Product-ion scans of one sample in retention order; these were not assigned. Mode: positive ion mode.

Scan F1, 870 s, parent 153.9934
98.008 (100) / 89.003 (72) / 99.007 (26) / 90.001 (20) / 112.018 (17) / 101.012 (17) / 107.013 (13) / 117.960 (11) / 135.970 (10) / 140.976 (8) / 110.017 (8) / 79.997 (6) / 113.017 (6) / 100.006 (6) / 118.968 (5) / 108.012 (4) / 91.001 (3) / 119.957 (3) / 102.011 (2) / 137.968 (2) / 142.973 (2) / 121.024 (2) / 71.941 (2)

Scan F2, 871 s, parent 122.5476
88.024 (100) / 79.019 (76) / 56.966 (49) / 97.029 (12) / 70.013 (10) / 79.055 (5) / 105.034 (4) / 81.071 (3)

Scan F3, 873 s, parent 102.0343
60.045 (100) / 59.061 (63) / 61.040 (12) / 61.049 (5)

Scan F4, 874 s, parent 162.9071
105.034 (100) / 122.072 (24) / 134.986 (22) / 132.991 (13) / 122.061 (8) / 76.094 (6) / 82.882 (5)

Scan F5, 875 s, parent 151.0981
97.010 (100) / 88.005 (75) / 111.021 (25) / 115.965 (11) / 133.975 (10) / 106.015 (10) / 138.980 (9) / 79.000 (8) / 116.972 (4) / 120.026 (2) / 69.994 (2)

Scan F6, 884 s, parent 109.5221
87.004 (100) / 96.010 (35) / 74.998 (16) / 98.014 (13) / 84.004 (13) / 71.941 (3) / 69.045 (3) / 93.009 (3)

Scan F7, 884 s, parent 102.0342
60.045 (100) / 59.061 (63) / 61.040 (10) / 61.049 (5)

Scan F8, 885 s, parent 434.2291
91.058 (100) / 93.037 (87) / 77.043 (85) / 79.022 (35) / 105.074 (31) / 75.027 (23) / 73.048 (16) / 61.011 (14) / 59.032 (12) / 119.090 (11) / 95.017 (9) / 114.074 (8) / 100.059 (6) / 83.086 (6) / 116.053 (3) / 69.071 (3) / 97.102 (3) / 102.038 (3) / 111.048 (2) / 195.024 (2) / 78.042 (2)

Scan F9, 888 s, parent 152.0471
97.010 (100) / 88.005 (85) / 98.008 (37) / 89.003 (27) / 111.021 (25) / 115.965 (13) / 133.975 (12) / 100.015 (10) / 138.980 (9) / 106.015 (9) / 112.019 (8) / 79.000 (8) / 116.973 (4) / 117.960 (4) / 135.970 (3) / 140.976 (3) / 79.997 (3) / 107.013 (3) / 109.020 (2)

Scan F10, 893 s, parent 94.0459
54.035 (100) / 67.055 (53) / 68.050 (48) / 53.039 (14)

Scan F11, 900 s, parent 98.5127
57.046 (100) / 58.030 (3)

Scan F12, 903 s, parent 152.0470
97.010 (100) / 88.005 (79) / 98.008 (35) / 89.003 (28) / 111.021 (24) / 115.965 (12) / 133.975 (12) / 78.999 (9) / 100.015 (9) / 106.015 (9) / 138.980 (8) / 112.019 (8) / 116.973 (5) / 135.970 (4) / 117.960 (3) / 109.020 (3) / 107.013 (3) / 140.976 (3) / 79.997 (2)

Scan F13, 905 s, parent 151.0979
97.010 (100) / 88.005 (72) / 111.021 (23) / 106.015 (11) / 115.965 (11) / 133.975 (10) / 79.000 (9) / 138.980 (8) / 116.972 (4) / 87.005 (2)

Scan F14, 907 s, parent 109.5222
87.005 (100) / 96.010 (35) / 74.998 (11) / 84.004 (9) / 98.014 (6) / 86.007 (5) / 72.938 (5) / 90.948 (2) / 77.999 (2)

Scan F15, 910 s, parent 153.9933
99.007 (100) / 90.001 (62) / 100.006 (38) / 91.001 (28) / 131.975 (19) / 113.046 (17) / 113.964 (15) / 113.017 (14) / 119.957 (11) / 114.017 (11) / 72.938 (10) / 90.948 (9) / 142.973 (9) / 102.012 (7) / 137.968 (5) / 108.012 (5) / 108.959 (4) / 80.996 (4) / 109.012 (4) / 122.022 (3) / 114.092 (3) / 126.067 (3) / 101.012 (3) / 71.941 (3) / 103.011 (3) / 121.957 (3) / 57.981 (2)

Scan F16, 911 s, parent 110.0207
87.005 (100) / 97.010 (79) / 88.005 (38) / 96.010 (13) / 98.013 (8) / 69.908 (5)

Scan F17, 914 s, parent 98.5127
57.046 (100) / 58.030 (3) / 82.066 (3) / 56.051 (2)

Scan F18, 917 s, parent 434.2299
91.058 (100) / 93.038 (85) / 77.043 (85) / 79.022 (32) / 105.074 (30) / 75.027 (22) / 73.048 (15) / 59.032 (15) / 61.012 (13) / 114.074 (9) / 95.017 (9) / 100.059 (8) / 83.086 (8) / 119.089 (7) / 116.053 (7) / 195.024 (6) / 111.048 (5) / 97.102 (5) / 86.097 (4) / 81.001 (3) / 69.071 (3) / 133.105 (3) / 62.991 (2) / 92.058 (2) / 67.055 (2)

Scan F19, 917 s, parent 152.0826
98.008 (100) / 89.003 (60) / 99.007 (36) / 90.002 (26) / 101.012 (24) / 112.019 (15) / 107.013 (12) / 117.960 (12) / 135.971 (12) / 110.017 (10) / 113.018 (9) / 100.007 (8) / 91.001 (7) / 140.976 (7) / 118.968 (5) / 113.964 (5) / 108.012 (4) / 131.975 (4) / 102.011 (4) / 119.958 (4) / 79.998 (4) / 137.968 (3) / 72.938 (3) / 71.941 (2)

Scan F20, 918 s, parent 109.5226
87.005 (100) / 96.010 (32) / 74.999 (5) / 78.000 (5) / 86.007 (4) / 98.015 (4) / 69.046 (3) / 72.938 (2)

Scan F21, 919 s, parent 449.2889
449.290 (100) / 184.074 (22) / 86.097 (5) / 341.327 (4) / 52.039 (4) / 319.025 (4)

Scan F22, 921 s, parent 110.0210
87.005 (100) / 97.010 (80) / 88.005 (40) / 96.010 (38) / 78.000 (8) / 50.965 (7) / 90.121 (6)

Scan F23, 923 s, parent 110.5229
97.010 (100) / 87.005 (63) / 88.005 (58) / 96.010 (43) / 106.016 (26) / 70.955 (5)

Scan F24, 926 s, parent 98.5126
57.046 (100) / 58.030 (5) / 82.066 (3) / 56.050 (3)

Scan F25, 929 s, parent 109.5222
87.005 (100) / 96.010 (35) / 86.007 (5) / 98.014 (5) / 84.003 (4) / 74.998 (4) / 77.999 (3) / 72.938 (2)

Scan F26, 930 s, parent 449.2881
449.287 (100) / 184.074 (22) / 86.097 (6) / 163.015 (4) / 138.130 (3) / 78.114 (3) / 87.956 (3)

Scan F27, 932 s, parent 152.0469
97.010 (100) / 88.005 (79) / 98.008 (32) / 89.003 (27) / 111.021 (23) / 133.975 (12) / 115.964 (12) / 106.015 (10) / 100.015 (9) / 138.980 (9) / 78.999 (8) / 112.018 (8) / 116.972 (4) / 135.970 (4) / 140.976 (3) / 79.997 (3) / 117.960 (3) / 107.013 (3) / 109.020 (2) / 87.005 (2)

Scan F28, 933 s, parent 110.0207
87.005 (100) / 97.010 (41) / 96.010 (29) / 88.005 (28) / 50.076 (4)

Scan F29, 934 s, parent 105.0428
64.017 (100) / 58.066 (25) / 105.045 (12) / 61.041 (11) / 95.050 (5) / 60.082 (4)

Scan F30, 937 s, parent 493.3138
493.314 (100) / 86.097 (17) / 92.079 (8) / 208.821 (3) / 273.144 (3) / 62.020 (3)

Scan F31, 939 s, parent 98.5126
57.046 (100) / 58.030 (4) / 56.050 (3) / 82.066 (3) / 92.079 (2)

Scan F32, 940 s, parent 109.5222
87.005 (100) / 96.010 (30) / 74.998 (5) / 98.014 (4) / 69.046 (4) / 86.007 (4) / 72.938 (3) / 77.999 (2)

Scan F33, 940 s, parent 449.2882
449.287 (100) / 184.074 (20) / 86.097 (15) / 323.158 (4) / 176.089 (3) / 147.992 (3)

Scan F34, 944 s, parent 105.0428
64.017 (100) / 58.066 (27) / 105.045 (10) / 61.041 (8) / 95.050 (4) / 79.055 (2) / 60.082 (2) / 100.064 (2)

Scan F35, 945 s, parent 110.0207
87.005 (100) / 97.010 (86) / 88.005 (33) / 96.010 (25)

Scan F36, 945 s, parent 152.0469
97.010 (100) / 88.005 (83) / 98.008 (32) / 89.003 (27) / 111.021 (24) / 133.975 (12) / 115.964 (12) / 106.015 (10) / 78.999 (9) / 100.015 (9) / 138.980 (8) / 112.018 (8) / 116.972 (5) / 135.970 (4) / 117.960 (3) / 79.997 (3) / 140.976 (3) / 109.020 (3) / 107.013 (2) / 87.005 (2) / 69.994 (2)

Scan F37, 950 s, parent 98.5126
57.046 (100) / 58.030 (5) / 56.050 (4) / 82.066 (2)

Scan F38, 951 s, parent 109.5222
87.005 (100) / 96.010 (28) / 77.999 (5) / 86.007 (5) / 74.998 (3)

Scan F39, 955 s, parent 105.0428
64.017 (100) / 58.066 (28) / 61.040 (9) / 95.050 (4) / 105.045 (4) / 60.082 (3)

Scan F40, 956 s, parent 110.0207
87.005 (100) / 97.010 (55) / 96.010 (32) / 88.005 (29) / 77.999 (6) / 106.016 (6) / 58.995 (5) / 74.999 (5)

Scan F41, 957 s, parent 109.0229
87.005 (100) / 96.010 (37) / 86.007 (11) / 74.998 (9) / 98.014 (8) / 84.004 (8)

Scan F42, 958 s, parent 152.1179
97.010 (100) / 88.005 (81) / 98.008 (40) / 89.003 (30) / 111.021 (25) / 115.964 (11) / 133.975 (11) / 112.018 (10) / 100.015 (9) / 106.015 (9) / 138.980 (8) / 78.999 (7) / 116.972 (5) / 117.960 (5) / 135.970 (4) / 107.013 (4) / 140.976 (3) / 109.020 (3) / 79.997 (3) / 69.994 (2)

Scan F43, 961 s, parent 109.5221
87.005 (100) / 96.010 (31) / 74.998 (5) / 86.007 (5) / 98.014 (4) / 72.938 (2) / 77.999 (2) / 84.004 (2)

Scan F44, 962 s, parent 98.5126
57.046 (100) / 58.030 (5) / 82.066 (3) / 56.050 (3)

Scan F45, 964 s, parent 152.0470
97.010 (100) / 88.005 (83) / 98.008 (32) / 89.003 (27) / 111.021 (24) / 133.975 (12) / 115.964 (12) / 78.999 (9) / 100.015 (9) / 106.015 (8) / 138.980 (8) / 112.018 (8) / 116.972 (4) / 135.970 (4) / 117.960 (3) / 109.020 (3) / 140.976 (3) / 107.013 (3) / 79.997 (3) / 87.005 (2)

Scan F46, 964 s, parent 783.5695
184.074 (100) / 86.097 (14) / 146.982 (13) / 185.077 (9) / 186.078 (4) / 125.000 (3) / 60.082 (2)

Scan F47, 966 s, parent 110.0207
87.005 (100) / 97.010 (80) / 88.005 (53) / 96.010 (39)

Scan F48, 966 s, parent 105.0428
64.017 (100) / 58.066 (27) / 105.045 (10) / 61.041 (10) / 95.050 (5) / 60.082 (4) / 94.072 (2) / 60.045 (2)

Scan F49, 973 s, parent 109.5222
87.005 (100) / 96.010 (29) / 74.998 (5) / 84.004 (4) / 77.999 (3) / 69.046 (2)

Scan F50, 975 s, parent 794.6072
184.074 (100) / 146.982 (38) / 86.097 (25) / 611.499 (5) / 589.520 (4) / 185.077 (4) / 125.000 (4) / 95.086 (3) / 57.071 (3) / 81.071 (3) / 60.082 (3) / 71.086 (2) / 83.086 (2) / 104.107 (2)

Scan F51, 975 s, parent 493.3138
493.314 (100) / 86.097 (12) / 231.456 (4) / 286.502 (4) / 95.504 (3) / 214.396 (3) / 400.968 (3) / 82.527 (3) / 153.238 (3) / 73.112 (3) / 82.679 (3)

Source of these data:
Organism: Equus caballus
Health: equine metabolic syndrome (EMS treated group)
Method: dd-MS2 acquisition
Material: blood plasma
Study: Metabolomics Workbench ST000244 - GNPS - Metabolomic Diagnosis in Horse
